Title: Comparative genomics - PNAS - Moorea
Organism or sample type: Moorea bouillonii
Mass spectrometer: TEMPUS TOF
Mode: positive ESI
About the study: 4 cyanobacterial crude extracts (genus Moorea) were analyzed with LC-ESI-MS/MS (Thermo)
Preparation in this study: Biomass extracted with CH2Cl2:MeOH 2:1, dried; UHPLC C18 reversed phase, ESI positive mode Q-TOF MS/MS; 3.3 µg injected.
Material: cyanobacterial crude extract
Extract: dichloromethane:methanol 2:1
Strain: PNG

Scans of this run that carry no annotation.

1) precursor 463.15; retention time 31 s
369.7382, 999; 303.8446, 976; 159.9027, 648; 147.8821, 272; 272.0120, 187; 178.0249, 141; 344.3452, 61; 460.5566, 40; 240.9084, 39; 266.7584, 39

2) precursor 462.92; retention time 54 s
369.6843, 999; 303.8227, 865; 159.9908, 390; 179.2157, 359; 148.0301, 199; 178.1774, 118; 344.3015, 82; 200.0739, 70; 271.9871, 41; 218.9207, 37

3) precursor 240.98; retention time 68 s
147.8615, 999; 217.7588, 190; 222.0526, 16

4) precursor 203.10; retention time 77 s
157.0344, 999; 59.9265, 247; 144.0099, 119; 184.7784, 58; 97.9008, 18

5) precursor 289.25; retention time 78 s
230.0153, 999; 273.9611, 987; 274.9489, 151; 231.0364, 126; 186.0331, 115; 221.0287, 65; 211.9940, 54; 270.9313, 35; 246.1333, 29; 187.0372, 22

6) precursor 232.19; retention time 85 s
142.0599, 999; 196.1759, 441; 150.1299, 235; 178.1487, 152; 187.8745, 105; 215.9892, 96; 138.9908, 69; 143.0824, 65; 132.0435, 32

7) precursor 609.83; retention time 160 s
354.8204, 999; 325.3057, 118; 238.2408, 99; 576.5835, 92; 284.7756, 82; 269.1328, 76; 372.3052, 57; 506.2410, 57; 395.1050, 46; 288.9910, 45

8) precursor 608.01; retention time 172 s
507.0124, 999; 284.9385, 514; 528.9088, 167; 310.7174, 44

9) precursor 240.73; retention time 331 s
147.9007, 999; 221.8257, 200; 194.8806, 175; 188.6455, 77; 216.7125, 49

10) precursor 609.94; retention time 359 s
354.8823, 999; 298.1719, 140; 418.4452, 79; 286.7754, 72; 267.2899, 58; 269.2952, 57; 507.9412, 56; 488.9473, 43; 309.0431, 40; 325.3163, 30

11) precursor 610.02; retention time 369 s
354.9545, 999; 269.0442, 152; 370.7826, 97; 321.3099, 93; 372.8868, 67; 507.2181, 65; 298.3556, 65; 410.8948, 55; 414.7498, 51; 284.0598, 46

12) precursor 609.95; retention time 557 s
354.8531, 999; 400.8526, 130; 321.7189, 71; 322.6936, 70; 324.2879, 69; 308.0308, 64; 269.0480, 59; 395.2028, 53; 339.0615, 51; 415.0557, 29

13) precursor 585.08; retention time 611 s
529.0254, 999; 530.0945, 828; 424.9265, 381; 566.9595, 127; 448.5284, 53

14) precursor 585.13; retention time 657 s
528.8552, 999; 516.5884, 341; 554.2378, 239; 556.6348, 118; 530.2346, 46

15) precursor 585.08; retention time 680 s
529.0620, 999; 424.8181, 135; 530.0565, 118; 492.8709, 106; 508.3811, 79; 453.1641, 37

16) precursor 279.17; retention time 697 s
219.0476, 999; 241.7481, 657; 201.0695, 504; 220.1569, 204; 241.1448, 192

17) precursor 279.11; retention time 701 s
219.0943, 999; 201.0970, 604; 242.2379, 287; 220.2314, 49; 254.9055, 31

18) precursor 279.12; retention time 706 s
279.1163, 999; 219.1299, 330; 201.1107, 131; 242.7767, 68; 233.8242, 34; 219.9757, 26

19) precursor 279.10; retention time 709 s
242.8124, 999; 219.1894, 236; 241.8130, 221

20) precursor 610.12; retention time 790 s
354.8408, 999; 284.7162, 399; 321.2191, 199; 237.8456, 141; 324.8850, 94; 512.4697, 83; 508.0183, 76; 367.4122, 75; 508.9206, 75; 433.0201, 65

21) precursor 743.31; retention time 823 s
513.0795, 999; 384.7897, 301; 598.0093, 132; 485.0424, 121; 580.2170, 105; 443.4098, 61; 415.9362, 49; 725.0841, 46; 647.3676, 40; 596.2156, 27

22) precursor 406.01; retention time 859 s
388.2352, 999; 374.1339, 559; 356.0159, 118; 374.9023, 21; 263.2573, 20; 387.2265, 20

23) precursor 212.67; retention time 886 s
207.4133, 999; 166.6100, 927; 193.4439, 145; 183.4081, 78; 194.8883, 63; 204.3657, 28

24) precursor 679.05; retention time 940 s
643.1295, 999; 599.1628, 511; 635.1553, 163; 541.1130, 68; 621.0371, 53; 439.7027, 27; 385.9058, 21; 643.9447, 18; 582.2234, 13; 417.9233, 11

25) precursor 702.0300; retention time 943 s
656.8845, 999; 665.1345, 191; 666.2148, 137; 663.8802, 68; 566.5415, 59; 642.9849, 46; 663.1162, 38; 643.6970, 34; 683.2810, 23

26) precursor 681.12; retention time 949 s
643.0012, 999; 645.1562, 796; 598.9966, 370; 600.2064, 353; 601.0101, 341; 644.0532, 296; 636.0259, 219; 522.7589, 213; 637.0465, 162; 662.1473, 118

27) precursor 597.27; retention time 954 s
553.2915, 999; 538.2440, 252; 537.3164, 126; 551.1244, 77; 597.2667, 56; 509.2253, 49; 579.2751, 39; 494.2087, 24; 552.5503, 15; 481.1263, 11

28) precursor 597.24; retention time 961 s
553.2461, 999; 538.1705, 356; 551.1101, 130; 509.2104, 49; 537.2639, 38; 579.2665, 31; 524.2495, 24; 400.1946, 23; 465.8654, 15

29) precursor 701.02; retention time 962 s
665.1047, 999; 663.1638, 742; 664.1516, 612

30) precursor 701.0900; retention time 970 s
665.0923, 999; 663.1254, 934; 664.1348, 521; 620.8252, 30
